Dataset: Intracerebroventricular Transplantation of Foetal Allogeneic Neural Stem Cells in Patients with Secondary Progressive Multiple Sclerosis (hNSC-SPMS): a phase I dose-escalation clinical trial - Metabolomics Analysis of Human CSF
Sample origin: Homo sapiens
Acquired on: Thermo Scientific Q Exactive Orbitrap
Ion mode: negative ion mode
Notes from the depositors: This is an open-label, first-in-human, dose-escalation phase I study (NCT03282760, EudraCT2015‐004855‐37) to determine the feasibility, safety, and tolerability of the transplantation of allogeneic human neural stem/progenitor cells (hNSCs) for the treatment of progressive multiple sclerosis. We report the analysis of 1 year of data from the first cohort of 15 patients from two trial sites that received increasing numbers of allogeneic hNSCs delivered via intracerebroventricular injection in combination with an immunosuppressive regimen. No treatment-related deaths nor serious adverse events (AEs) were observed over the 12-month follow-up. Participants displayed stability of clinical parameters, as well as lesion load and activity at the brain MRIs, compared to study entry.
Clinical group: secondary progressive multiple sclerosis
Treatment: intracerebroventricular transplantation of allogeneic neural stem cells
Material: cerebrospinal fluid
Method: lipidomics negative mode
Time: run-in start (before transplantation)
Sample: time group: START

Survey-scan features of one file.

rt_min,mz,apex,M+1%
4.64,312.1725,1.9e4,-
4.64,321.0506,8.4e3,-
4.65,166.9929,3.1e4,-
4.65,164.8387,1.4e4,-
4.65,859.7071,8.1e3,-
4.65,330.2917,7.7e3,-
4.65,131.0702,7.0e3,-
4.66,257.1760,9.1e3,-
4.66,207.1387,9.0e3,-
4.66,161.9127,8.9e3,-
4.66,279.2333,8.5e3,-
4.66,535.4104,1.2e4,-
4.66,208.9500,1.1e4,-
4.66,425.2766,1.0e4,-
4.66,376.2970,9.2e3,-
4.66,717.6140,8.0e3,-
4.66,171.0656,7.5e3,-
4.67,359.1504,1.5e4,-
4.67,135.0441,6.9e3,-
4.69,205.9973,1.3e4,-
4.69,173.0813,1.1e4,-
4.69,497.1676,1.0e4,-
4.69,202.1080,1.0e4,-
4.69,195.0770,8.1e3,-
4.69,162.9645,2.1e4,-
4.69,320.9548,2.0e4,-
4.69,178.9423,2.0e4,-
4.69,279.0396,1.6e4,-
4.69,304.9783,1.2e4,-
4.70,176.9803,1.0e5,-
4.70,192.9581,9.3e4,-
4.70,219.9773,7.2e4,-
4.70,194.9551,3.5e4,-
4.70,334.9705,3.4e4,-
4.70,330.9839,2.5e4,-
4.70,205.9613,2.0e4,-
4.70,192.9944,1.6e4,-
4.70,347.9742,1.5e4,-
4.70,336.9681,1.5e4,-
4.70,247.0138,1.4e4,-
4.70,320.9905,1.3e4,-
4.70,350.9484,1.3e4,-
4.70,554.3468,1.2e4,-
4.70,322.9523,1.1e4,-
4.70,207.0875,9.1e3,-
4.70,224.9739,7.3e3,-
4.71,344.9995,8.9e4,20
4.71,203.9996,7.0e4,13
4.71,374.9927,6.9e4,12
4.71,329.0220,6.9e4,31
4.71,220.9958,5.3e4,-
4.71,178.9776,4.6e4,-
4.71,360.9771,2.9e4,-
4.71,361.9901,2.3e4,-
4.71,364.9887,2.0e4,-
4.71,315.0065,1.9e4,-
4.71,163.8395,1.6e4,-
4.71,346.0123,1.5e4,-
4.71,501.0267,1.4e4,-
4.71,427.0028,1.4e4,-
4.71,171.0142,1.3e4,-
4.71,380.9663,1.2e4,-
4.71,232.9980,1.2e4,-
4.71,224.0324,5.5e4,-
4.71,222.9768,4.3e4,-
4.71,157.0348,3.9e4,-
4.71,379.0042,3.2e4,40
4.71,441.0183,2.5e4,-
4.71,394.9821,1.9e4,-
4.71,341.1096,1.4e4,-
4.71,456.9959,1.3e4,-
4.71,212.9475,1.3e4,-
4.71,378.9851,1.2e4,-
4.71,258.9843,1.2e4,-
4.71,254.9976,1.1e4,-
4.71,220.0138,1.1e4,-
4.71,231.0904,8.4e3,-
4.71,317.0039,6.9e3,-
4.72,238.9898,5.6e4,-
4.72,237.9926,4.3e4,-
4.72,284.9910,2.8e4,-
4.72,425.0410,2.4e4,-
4.72,289.0072,1.9e4,-
4.72,386.9841,1.8e4,-
4.72,366.9948,1.5e4,-
4.72,434.2186,1.4e4,-
4.72,168.0020,1.3e4,-
4.72,279.0759,1.2e4,-
4.72,286.0010,1.2e4,-
4.72,411.0242,1.1e4,-
4.72,392.9656,1.0e4,-
4.72,476.9849,1.0e4,-
4.72,377.9864,9.9e3,-
4.72,259.1219,9.3e3,-
4.72,190.9854,8.6e3,-
4.72,177.9674,8.4e3,-
4.72,184.1337,6.8e3,-
4.73,299.0066,8.1e4,-
4.73,269.0134,6.2e4,-
4.73,365.0322,5.0e4,-
4.73,238.8919,3.5e4,-
4.73,318.9942,3.4e4,-
4.73,303.0228,3.2e4,-
4.73,400.9991,3.2e4,-
4.73,381.0107,3.0e4,-
4.73,260.9540,2.9e4,-
4.73,194.9813,2.8e4,-
4.73,178.9500,2.6e4,-
4.73,254.9487,2.5e4,-
4.73,447.0351,2.3e4,-
4.73,161.0095,2.3e4,-
4.73,243.9532,2.3e4,-
4.73,351.0167,2.2e4,-
4.73,376.9879,2.1e4,-
4.73,260.8740,1.9e4,-
4.73,238.9690,1.9e4,-
4.73,127.0001,1.8e4,-
4.73,463.0130,1.8e4,-
4.73,291.0077,1.8e4,-
4.73,172.9572,1.7e4,-
4.73,174.9539,1.5e4,-
4.73,433.0196,1.4e4,-
4.73,215.0047,1.4e4,-
4.73,196.9940,1.4e4,-
4.73,210.9310,1.3e4,-
4.73,304.0241,1.2e4,-
4.73,171.0268,1.0e4,-
4.73,185.9106,7.8e3,-
4.74,305.0234,5.3e4,-
4.74,141.0523,4.0e4,-
4.74,159.9748,3.5e4,-
4.74,325.0170,3.0e4,-
4.74,316.9790,2.3e4,-
4.74,243.0138,1.9e4,-
4.74,154.9464,1.6e4,-
4.74,407.0204,1.5e4,-
4.74,373.0109,1.3e4,-
4.74,231.1431,8.5e3,-
4.76,156.9801,2.1e4,-
4.76,282.9486,1.6e4,-
4.76,226.1082,9.7e3,-
4.76,272.1508,9.6e3,-
4.76,286.2029,9.2e3,-
4.76,236.1044,6.6e3,-
4.76,241.1447,6.5e3,-
4.76,238.1198,6.4e3,-
4.76,519.1036,1.3e4,-
4.76,178.0867,9.3e3,-
4.76,249.1245,7.0e3,-
4.76,239.4455,6.5e3,-
4.77,223.3760,2.0e4,-
4.77,159.9780,1.1e4,-
4.77,543.1200,8.5e3,-
4.77,327.1929,6.0e3,-
4.78,222.6782,1.6e4,-
4.78,160.9730,1.2e4,-
4.78,263.1403,9.4e3,-
4.78,238.1448,7.2e3,-
4.78,142.0499,5.9e3,-
4.78,264.1355,5.1e3,-
4.79,345.0159,1.6e4,-
4.79,263.0128,9.3e3,-
4.79,255.1718,9.1e3,-
4.79,232.0614,8.8e3,-
4.79,449.0620,7.7e3,-
4.79,212.0927,6.3e3,-
4.79,410.9874,2.0e4,-
4.79,222.6830,1.3e4,-
4.79,300.0442,1.1e4,-
4.79,433.1209,8.6e3,-
4.79,505.0514,8.0e3,-
4.79,331.9593,7.6e3,-
4.79,438.8251,7.6e3,-
4.79,743.1940,7.0e3,-
4.79,317.0722,5.7e3,-
4.80,524.0814,2.0e4,-
4.80,427.0191,1.3e4,-
4.80,223.1200,1.1e4,-
4.80,448.0828,9.5e3,-
4.80,507.0854,9.2e3,-
4.80,298.2472,8.9e3,-
4.80,316.0579,8.2e3,-
4.80,390.2946,7.1e3,-
4.80,206.1294,6.4e3,-
4.80,180.1135,6.3e3,-
4.80,179.1183,6.2e3,-
4.81,595.1006,2.4e4,-
4.81,581.1045,2.4e4,53
4.81,434.9487,1.0e4,-
4.81,611.1331,9.1e3,-
4.81,574.9932,8.9e3,-
4.81,492.9911,8.6e3,-
4.81,242.0607,8.3e3,-
4.81,314.9690,8.0e3,-
4.81,377.0040,7.1e3,-
4.81,156.9899,7.0e3,-
4.81,210.0663,6.8e3,-
4.81,285.2708,6.5e3,-
4.81,261.1357,6.0e3,-
4.81,431.0329,1.1e4,-
